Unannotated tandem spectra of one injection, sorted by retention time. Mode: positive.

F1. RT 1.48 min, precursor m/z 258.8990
{"m_z": [53.0376, 53.0763, 71.0730, 122.9228, 124.9984, 244.2239], "relInt": [97, 4, 52, 74, 100, 13]}

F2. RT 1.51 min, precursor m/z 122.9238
{"m_z": [46.9937], "relInt": [100]}

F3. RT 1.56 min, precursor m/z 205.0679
{"m_z": [98.0935, 99.0608, 205.0695], "relInt": [15, 18, 100]}

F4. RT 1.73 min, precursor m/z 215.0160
{"m_z": [86.0955, 107.0074, 109.0513, 110.9792, 114.0891, 116.0705, 116.0979, 124.9886, 136.9294, 136.9431, 166.9548, 176.9324, 177.0047], "relInt": [96, 9, 65, 6, 93, 73, 5, 31, 100, 31, 61, 86, 5]}

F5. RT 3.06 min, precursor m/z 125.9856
{"m_z": [40.9699], "relInt": [100]}

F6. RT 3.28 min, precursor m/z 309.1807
{"m_z": [204.1024, 250.1082, 309.1822], "relInt": [11, 87, 100]}

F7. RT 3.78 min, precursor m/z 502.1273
{"m_z": [58.0654, 59.0717, 60.0792, 70.0639, 86.0977, 113.1055, 135.0573, 184.0898, 185.0978, 209.0579, 274.0456, 275.0552, 277.0155, 289.0139, 304.0278, 305.0112, 328.0242, 332.0215, 366.0846, 382.0327, 399.0634, 458.1388], "relInt": [4, 5, 11, 8, 6, 10, 12, 75, 100, 5, 33, 4, 59, 5, 6, 46, 5, 10, 55, 7, 14, 5]}

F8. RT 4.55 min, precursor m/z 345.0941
{"m_z": [86.0951, 116.0703, 168.0645, 267.9835, 287.0524, 345.0940], "relInt": [6, 12, 7, 4, 100, 45]}

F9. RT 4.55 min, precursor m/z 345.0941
{"m_z": [59.0587, 72.0802, 138.0181, 226.1220], "relInt": [36, 100, 33, 75]}

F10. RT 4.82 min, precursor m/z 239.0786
{"m_z": [165.1256, 170.9615, 171.0749, 171.9254, 179.0814, 179.1089, 221.1269, 229.8430, 229.8831, 239.0797], "relInt": [14, 10, 12, 6, 11, 1, 5, 14, 1, 100]}

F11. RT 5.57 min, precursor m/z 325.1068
{"m_z": [84.9594, 179.0465, 182.0468, 189.0316, 207.0436, 242.9241, 243.0259, 245.0947, 253.0479, 257.0673, 266.1172, 278.6976, 325.1069], "relInt": [5, 1, 2, 1, 11, 1, 2, 1, 20, 5, 3, 1, 100]}

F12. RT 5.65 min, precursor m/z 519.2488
{"m_z": [180.0327, 207.0453, 225.0545, 231.0784, 243.0816, 245.0960, 252.0918, 259.0750, 261.0920, 263.1355, 279.1042, 297.1140, 439.2406, 447.1913, 465.2173, 483.2279, 519.2487], "relInt": [16, 15, 8, 4, 5, 14, 14, 12, 46, 5, 14, 10, 4, 6, 9, 100, 90]}

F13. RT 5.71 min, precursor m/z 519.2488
{"m_z": [65.9649, 67.9804, 96.0109, 124.0407, 136.0430, 138.0095, 147.0229, 153.0243, 161.0387, 168.0370, 175.0532, 176.0266, 177.0328, 180.0336, 182.0489, 191.0466, 207.0433, 208.1004, 243.0830, 252.0922, 261.0895, 284.0710], "relInt": [15, 13, 6, 9, 63, 7, 13, 8, 8, 10, 9, 7, 7, 92, 7, 8, 100, 14, 10, 11, 76, 10]}

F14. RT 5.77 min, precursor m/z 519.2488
{"m_z": [40.9699, 84.9590, 93.0001, 120.0826, 123.0110, 136.0431, 162.0227, 180.0327, 207.0421, 234.0555, 239.0569, 245.0927, 259.0724, 261.0917, 284.0670, 285.0935, 325.1012, 368.1664, 400.9112, 432.2032], "relInt": [7, 18, 8, 8, 16, 26, 9, 68, 100, 5, 6, 12, 4, 53, 5, 8, 17, 4, 5, 11]}

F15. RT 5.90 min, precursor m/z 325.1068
{"m_z": [67.9787, 84.9593, 102.9693, 141.0217, 151.0849, 157.0157, 163.9898, 180.0341, 189.0316, 190.0396, 191.0495, 205.9364, 207.0449, 232.9622, 236.0465, 237.0531, 253.0485, 261.0905, 263.0701, 293.1348, 325.1065], "relInt": [7, 45, 14, 7, 16, 28, 8, 27, 33, 6, 5, 6, 100, 4, 9, 8, 39, 12, 10, 6, 53]}

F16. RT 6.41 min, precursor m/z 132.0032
{"m_z": [42.0329, 56.9635, 62.9820, 69.0328, 80.9916, 88.0138, 90.9764, 132.0034], "relInt": [7, 23, 8, 4, 11, 100, 91, 11]}

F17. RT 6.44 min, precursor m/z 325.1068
{"m_z": [84.9591, 85.0839, 111.0129, 121.0032, 151.0854, 157.0177, 163.0531, 168.0312, 179.1498, 180.0343, 189.0323, 196.1003, 206.0559, 207.0421, 217.8628, 223.0757, 224.9127, 229.9142, 253.0475, 261.0908, 265.1158, 325.1096], "relInt": [42, 9, 31, 6, 20, 29, 9, 18, 6, 15, 21, 29, 9, 100, 10, 8, 32, 15, 40, 24, 25, 63]}

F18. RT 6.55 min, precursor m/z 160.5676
{"m_z": [43.0538, 55.0525, 56.9644, 65.9642, 73.0640, 83.0005, 90.0092, 93.9962, 95.0172, 104.0256, 107.0157, 119.0159, 131.0488, 132.9978, 134.0278, 137.9853, 149.9722], "relInt": [38, 13, 29, 12, 100, 7, 10, 18, 9, 17, 7, 7, 11, 6, 11, 8, 6]}

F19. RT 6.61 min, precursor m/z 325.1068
{"m_z": [57.0697, 84.9590, 146.0576, 180.0322, 204.0475, 207.0439, 221.8951, 235.0406, 253.0502, 279.1031, 281.1376, 285.0384, 297.1234, 325.1087], "relInt": [14, 12, 9, 10, 13, 100, 8, 6, 28, 12, 7, 6, 11, 19]}

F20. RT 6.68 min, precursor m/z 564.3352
{"m_z": [111.0806, 122.0269, 267.1753, 285.1849, 389.2827, 407.2946, 408.2962, 425.3039, 564.3351], "relInt": [4, 80, 9, 10, 14, 19, 3, 22, 100]}

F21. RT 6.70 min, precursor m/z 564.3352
{"m_z": [122.0270, 267.1759, 285.1844, 321.2193, 389.2840, 407.2924, 425.3061, 564.3356], "relInt": [100, 7, 8, 7, 18, 25, 22, 97]}

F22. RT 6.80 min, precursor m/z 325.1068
{"m_z": [56.9642, 84.9600, 91.0534, 118.0011, 136.0408, 163.0536, 164.0367, 189.0331, 191.0475, 191.8641, 207.0441, 223.1677, 226.0374, 242.9256, 243.0791, 248.1058, 253.0496, 254.0528, 261.0890, 325.1051], "relInt": [49, 41, 8, 18, 8, 10, 27, 15, 25, 16, 100, 4, 15, 27, 5, 11, 79, 8, 9, 6]}

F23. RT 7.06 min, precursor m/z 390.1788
{"m_z": [81.0169, 107.0471, 110.0426, 116.0498, 148.0476, 183.0090, 183.0773, 188.0684, 201.0991, 229.0918, 241.0979, 255.1092, 292.1329, 372.1068, 373.1471], "relInt": [100, 100, 41, 24, 14, 86, 4, 15, 17, 52, 63, 89, 36, 27, 12]}

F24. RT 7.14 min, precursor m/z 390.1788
{"m_z": [61.9146, 67.0028, 81.0169, 110.0447, 144.0764, 201.0998, 206.9113, 234.2020, 249.0930, 255.1095, 289.1717], "relInt": [13, 17, 31, 75, 100, 39, 22, 51, 53, 52, 28]}

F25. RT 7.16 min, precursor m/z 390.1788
{"m_z": [81.0189, 81.0461, 148.0509, 172.9909, 230.1441, 246.1454], "relInt": [100, 8, 90, 16, 23, 47]}

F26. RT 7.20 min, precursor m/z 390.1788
{"m_z": [59.0604, 86.0954, 172.9417, 217.7706, 254.2868, 255.1112, 300.0617, 310.3532, 343.0650, 390.1789], "relInt": [100, 52, 33, 48, 11, 21, 23, 31, 22, 54]}

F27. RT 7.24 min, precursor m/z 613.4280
{"m_z": [86.0959, 116.0690, 162.0956, 185.1299, 199.1801, 227.1755, 298.2117, 340.2614, 383.3040, 387.2609, 408.3192, 409.3203, 411.2940, 425.3492, 439.2915, 453.3354, 469.2312, 496.3867, 506.3692, 524.3795, 556.2476, 613.4280], "relInt": [8, 6, 8, 4, 3, 31, 10, 18, 4, 9, 6, 3, 29, 7, 4, 5, 4, 10, 5, 36, 6, 100]}

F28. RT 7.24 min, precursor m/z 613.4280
{"m_z": [86.0960, 157.1310, 185.1290, 199.1803, 227.1755, 253.1900, 298.2102, 340.2592], "relInt": [100, 6, 10, 51, 33, 13, 6, 7]}

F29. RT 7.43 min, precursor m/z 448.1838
{"m_z": [134.0977, 187.2265, 230.0782, 287.0982, 345.1594, 372.1684, 373.1528, 391.1661, 406.4570, 448.1843], "relInt": [9, 6, 54, 7, 6, 100, 37, 8, 4, 99]}

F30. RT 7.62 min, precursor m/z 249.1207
{"m_z": [75.0260, 84.9596, 87.0437, 101.0402, 101.0622, 119.0836, 172.9323, 207.0851, 219.1187], "relInt": [100, 16, 5, 67, 5, 7, 19, 28, 20]}

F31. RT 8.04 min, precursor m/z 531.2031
{"m_z": [70.0648, 162.0573, 166.0468, 177.0600, 184.0750, 193.0915, 227.0773, 249.0922, 251.1037, 255.1098, 261.1071, 281.1230, 283.1053, 283.1424, 284.1067, 311.1150, 323.1099, 361.1208, 382.1508, 434.1714, 467.2050, 467.3425], "relInt": [5, 6, 9, 6, 9, 5, 8, 6, 5, 12, 6, 6, 24, 14, 5, 14, 8, 8, 6, 6, 100, 6]}

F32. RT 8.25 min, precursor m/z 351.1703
{"m_z": [120.0813, 134.0963, 162.0914, 289.1712, 310.1154], "relInt": [29, 100, 12, 4, 11]}

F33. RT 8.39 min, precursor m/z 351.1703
{"m_z": [120.0813, 134.0963, 162.0908, 310.1147], "relInt": [15, 100, 13, 8]}

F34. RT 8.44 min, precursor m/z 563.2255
{"m_z": [132.0444, 212.0675, 230.0794, 255.1087, 335.0717, 390.1781, 391.2450, 434.5325], "relInt": [12, 14, 30, 4, 6, 100, 4, 4]}

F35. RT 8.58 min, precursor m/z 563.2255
{"m_z": [56.9634, 170.0555, 184.0724, 205.0610, 230.0802, 372.1687, 388.0934, 390.1775, 390.6754, 391.1967], "relInt": [6, 14, 12, 7, 21, 13, 4, 100, 4, 5]}

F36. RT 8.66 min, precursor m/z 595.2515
{"m_z": [120.0815, 134.0965, 184.0711, 185.0818, 195.0376, 207.0298, 223.0846, 230.0775, 241.0934, 243.1104, 345.1570, 346.1680, 373.1505, 390.1801, 430.1741, 462.2000, 513.0904, 563.2267], "relInt": [6, 23, 8, 8, 6, 6, 41, 21, 8, 9, 25, 8, 11, 11, 34, 100, 5, 4]}

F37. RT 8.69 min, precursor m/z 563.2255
{"m_z": [108.0795, 152.0463, 175.0157, 184.0759, 196.0378, 201.0997, 212.0665, 224.0320, 230.0784, 268.0712, 355.1676, 373.1481, 390.1792, 390.8537, 438.0842], "relInt": [10, 10, 8, 11, 7, 6, 7, 6, 15, 8, 5, 5, 100, 5, 8]}

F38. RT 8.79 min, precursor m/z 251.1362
{"m_z": [75.0257, 81.0701, 96.0816, 96.1134, 165.0427, 175.0072, 186.9984, 251.1370], "relInt": [25, 41, 100, 5, 29, 45, 83, 96]}

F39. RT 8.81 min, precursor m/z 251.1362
{"m_z": [41.0385, 117.0568, 123.5902, 215.0514], "relInt": [44, 47, 100, 86]}

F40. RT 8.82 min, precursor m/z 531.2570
{"m_z": [120.0813, 136.0763, 145.0394, 163.0758, 207.1125, 207.1674, 251.1367, 258.0507, 258.1920, 279.8007, 298.0410, 353.1161, 358.2042, 397.0206, 404.1992, 406.1429, 443.2419, 472.2925, 496.3067, 503.2590, 503.7687, 531.2571], "relInt": [20, 8, 7, 19, 32, 2, 16, 17, 4, 4, 3, 7, 6, 8, 30, 20, 7, 3, 13, 13, 3, 100]}

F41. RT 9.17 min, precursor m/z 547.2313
{"m_z": [107.0489, 134.0953, 136.0240, 148.0488, 192.0506, 202.0842, 207.0509, 228.0630, 241.0938, 246.0726, 251.1010, 255.1098, 283.1056, 299.1012, 304.1321, 310.1141, 311.1169, 342.1567, 352.1394, 389.1462, 398.1483, 547.2318], "relInt": [5, 7, 4, 4, 5, 4, 7, 6, 6, 43, 4, 6, 22, 7, 5, 5, 6, 10, 7, 12, 4, 100]}

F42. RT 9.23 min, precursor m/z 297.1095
{"m_z": [43.0166, 103.0525, 107.0489, 118.0641, 147.0476, 151.0259, 156.0456, 160.0733, 173.0698, 188.0708, 188.1432, 197.0540, 200.0388, 213.0062, 214.9151, 228.0323, 234.0028, 245.0581, 257.0574, 297.1086], "relInt": [18, 18, 9, 21, 30, 20, 28, 24, 8, 100, 4, 12, 6, 18, 34, 21, 9, 20, 16, 18]}

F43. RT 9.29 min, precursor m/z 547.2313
{"m_z": [200.0914, 207.0509, 228.0613, 230.0802, 235.0843, 243.1101, 246.0761, 250.0937, 277.0493, 283.1055, 284.1073, 308.1253, 311.1155, 361.1512, 367.7983, 373.1532, 386.1486, 389.1469, 390.1757, 470.2452, 519.2805, 547.2330], "relInt": [15, 16, 16, 16, 15, 13, 28, 20, 16, 18, 12, 12, 10, 15, 11, 13, 10, 25, 10, 11, 10, 100]}

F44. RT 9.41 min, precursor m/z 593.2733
{"m_z": [144.0795, 184.0731, 185.0811, 198.0539, 212.0663, 230.0782, 241.0934, 243.1097, 266.0844, 288.1384, 303.1451, 327.1100, 345.1574, 373.1512, 390.1788, 424.8559, 501.2261, 529.2236, 546.2278, 561.2469, 562.2523, 593.2758], "relInt": [7, 53, 40, 5, 7, 6, 7, 11, 6, 13, 6, 27, 12, 47, 37, 5, 14, 17, 6, 100, 9, 13]}

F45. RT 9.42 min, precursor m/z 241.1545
{"m_z": [73.0643, 81.0447, 95.0723, 96.0806, 109.0388, 109.0762, 110.0479, 123.0921, 124.0763, 125.0710, 127.0499, 137.0712, 138.0779, 151.0862, 152.0943, 169.0970, 181.0969, 191.1175, 205.1322, 206.1410, 223.1434, 241.1557], "relInt": [19, 20, 20, 30, 54, 9, 37, 25, 28, 10, 40, 80, 9, 35, 100, 100, 25, 17, 11, 51, 32, 52]}

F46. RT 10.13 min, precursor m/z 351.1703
{"m_z": [120.0806, 134.0967, 162.0913], "relInt": [19, 100, 12]}

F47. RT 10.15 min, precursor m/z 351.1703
{"m_z": [120.0808, 134.0966, 162.0915], "relInt": [16, 100, 11]}

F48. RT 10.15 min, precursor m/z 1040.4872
{"m_z": [531.2373, 532.2401, 1040.4872], "relInt": [97, 100, 28]}

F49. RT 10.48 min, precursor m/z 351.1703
{"m_z": [120.0806, 134.0964, 162.0910], "relInt": [21, 100, 13]}

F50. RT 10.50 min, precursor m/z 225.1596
{"m_z": [41.0379, 68.0489, 123.0547, 137.0708, 137.1069, 148.1129, 151.0856, 153.0663, 164.0925, 165.1029, 166.1104, 178.1103, 179.1181, 179.1535, 182.1062, 183.1124, 193.1335, 196.1201, 207.1495, 208.1577, 225.1609], "relInt": [4, 4, 11, 32, 5, 4, 6, 4, 4, 20, 22, 5, 28, 6, 4, 8, 100, 4, 14, 17, 53]}

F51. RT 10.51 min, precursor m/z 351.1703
{"m_z": [120.0808, 134.0967, 162.0916], "relInt": [18, 100, 11]}

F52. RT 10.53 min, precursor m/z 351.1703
{"m_z": [120.0807, 134.0964, 162.0912], "relInt": [18, 100, 12]}

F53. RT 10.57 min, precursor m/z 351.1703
{"m_z": [120.0808, 134.0966, 162.0910], "relInt": [22, 100, 14]}

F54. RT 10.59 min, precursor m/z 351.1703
{"m_z": [120.0806, 134.0965, 162.0912], "relInt": [17, 100, 11]}

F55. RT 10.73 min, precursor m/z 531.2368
{"m_z": [98.0683, 106.0243, 120.0781, 138.0244, 158.1049, 184.0727, 186.0536, 207.0522, 230.0778, 237.1335, 255.0801, 255.1123, 271.1212, 277.1366, 282.0945, 283.1051, 314.1152, 331.1144, 342.1586, 373.1533, 513.2245, 531.2357], "relInt": [9, 7, 9, 13, 5, 17, 9, 12, 26, 6, 12, 10, 8, 6, 5, 36, 6, 5, 9, 7, 9, 100]}

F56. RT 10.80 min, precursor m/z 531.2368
{"m_z": [121.0350, 156.0785, 184.0723, 207.0525, 221.0669, 230.0770, 235.0861, 235.1126, 243.1112, 249.0915, 255.1122, 260.0810, 262.0240, 278.0862, 283.1041, 293.1052, 342.1572, 373.1540, 454.1866, 498.2039, 513.2389, 531.2372], "relInt": [4, 17, 15, 9, 7, 11, 2, 5, 17, 6, 18, 9, 4, 3, 19, 8, 16, 5, 4, 4, 3, 100]}

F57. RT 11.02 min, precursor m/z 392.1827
{"m_z": [103.9975, 139.1234, 139.1526, 141.0545, 145.0475, 145.1052, 152.8694, 163.9985, 174.0521, 176.9735, 206.1000, 206.1204, 229.1034, 248.0642, 258.9565, 260.1136, 266.0096, 286.1421, 288.0862, 313.1062], "relInt": [17, 72, 4, 23, 77, 7, 13, 10, 72, 94, 100, 20, 71, 59, 73, 16, 16, 27, 70, 36]}

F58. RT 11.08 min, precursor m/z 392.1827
{"m_z": [96.0809, 125.1440, 134.0996, 145.0255, 165.1011, 177.0692, 178.0361, 186.0372, 189.0118, 189.0604, 190.9893, 206.9847, 207.0240, 231.0201, 234.0090, 234.0403, 286.1321], "relInt": [22, 16, 37, 11, 21, 24, 89, 35, 12, 10, 41, 54, 5, 31, 100, 10, 60]}

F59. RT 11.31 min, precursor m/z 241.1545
{"m_z": [43.0174, 67.0543, 73.0640, 85.0377, 95.0717, 97.0390, 98.9735, 109.0398, 110.0469, 123.0553, 123.0913, 124.0756, 127.0494, 137.0703, 151.0858, 152.0936, 163.0867, 169.0962, 181.0971, 191.1182, 205.1340, 241.1559], "relInt": [12, 15, 27, 18, 10, 11, 11, 58, 22, 12, 16, 23, 21, 62, 30, 66, 15, 100, 15, 16, 16, 62]}

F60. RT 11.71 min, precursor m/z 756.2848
{"m_z": [297.0450, 387.0967, 390.1711, 512.1214, 574.3349, 653.9602, 709.2357, 712.3748, 751.4961, 751.6003, 751.9888, 756.2869], "relInt": [3, 2, 6, 1, 1, 1, 3, 1, 2, 2, 1, 100]}

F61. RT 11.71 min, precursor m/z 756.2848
{"m_z": [119.0867, 249.0547, 278.1211, 289.2688, 311.0196, 319.0283, 320.0361, 336.0310, 348.0677, 359.0604, 360.0698, 370.0529, 385.0762, 389.1023, 390.0798, 405.1017, 413.1124, 504.1832, 523.0958, 627.1944, 639.1898, 756.2865], "relInt": [8, 18, 10, 16, 8, 11, 12, 9, 12, 9, 10, 18, 11, 8, 13, 19, 9, 8, 9, 11, 8, 100]}

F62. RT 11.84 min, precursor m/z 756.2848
{"m_z": [219.0081, 240.1061, 242.9972, 274.0869, 294.0172, 309.0109, 309.0410, 311.0250, 319.0272, 323.0603, 333.0450, 360.0735, 370.0505, 387.0876, 390.1355, 402.0769, 409.1512, 437.1529, 486.1740, 641.1645, 710.3209, 756.2856], "relInt": [17, 24, 30, 30, 15, 14, 34, 15, 23, 30, 38, 30, 15, 25, 21, 19, 19, 26, 23, 16, 25, 100]}

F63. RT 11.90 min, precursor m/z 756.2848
{"m_z": [243.0002, 269.0110, 270.8228, 318.1496, 319.0290, 334.0582, 346.0533, 365.0471, 385.0763, 390.0840, 403.0824, 406.1057, 545.1110, 569.8376, 577.1785, 603.1516, 627.3817, 662.2308, 671.2114, 677.2004, 693.0573, 756.2858], "relInt": [6, 7, 10, 14, 6, 9, 10, 6, 5, 6, 5, 9, 10, 6, 6, 8, 6, 9, 11, 9, 13, 100]}

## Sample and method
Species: Aspergillus section Flavi
MS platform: Agilent Quadrupole Time-of-Flight LC/MS
Preparation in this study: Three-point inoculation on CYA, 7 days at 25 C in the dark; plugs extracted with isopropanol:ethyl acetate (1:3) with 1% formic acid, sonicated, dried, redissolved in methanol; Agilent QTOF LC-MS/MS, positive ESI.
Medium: Czapek yeast agar (CYA)
Time: 7 days
Extract: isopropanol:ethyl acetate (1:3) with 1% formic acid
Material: agar culture plugs
Data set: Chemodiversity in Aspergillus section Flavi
